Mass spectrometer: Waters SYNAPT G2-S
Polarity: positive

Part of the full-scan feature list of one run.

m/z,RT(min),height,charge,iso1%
304.277,3.87,2.3e3,-,-
466.263,3.87,1.7e3,-,-
389.251,3.87,1.6e3,-,-
304.641,3.87,1.4e3,-,-
503.300,3.87,1.3e3,-,-
372.345,3.87,1.1e3,-,-
498.240,3.87,1.1e3,-,-
306.242,3.88,1.4e3,-,-
304.666,3.88,1.3e3,-,-
951.471,3.88,1.2e3,-,-
606.370,3.88,1.2e3,-,-
332.597,3.88,1.2e3,-,-
555.239,3.88,1.0e3,-,-
1013.674,3.90,2.3e3,-,-
597.343,3.90,2.1e3,-,-
705.501,3.90,2.0e3,-,-
523.300,3.90,1.8e3,-,-
459.270,3.90,1.6e3,-,-
423.161,3.90,1.5e3,-,-
565.354,3.90,1.3e3,-,-
555.286,3.90,1.3e3,-,-
332.425,3.90,1.3e3,-,-
536.164,3.92,1.7e3,-,-
332.619,3.92,1.5e3,-,-
521.310,3.92,1.3e3,-,-
793.537,3.92,1.2e3,-,-
1119.347,3.93,2.1e3,-,-
556.442,3.93,1.4e3,-,-
560.324,3.93,1.1e3,-,-
762.207,3.93,1.1e3,-,-
512.412,3.93,1.0e3,-,-
629.311,3.95,2.5e3,-,-
459.275,3.95,2.1e3,-,-
737.359,3.95,1.7e3,-,-
332.456,3.95,1.5e3,-,-
304.225,3.95,1.5e3,-,-
322.134,3.95,1.4e3,-,-
379.136,3.95,1.3e3,-,-
311.294,3.95,1.2e3,-,-
639.343,3.95,1.1e3,-,-
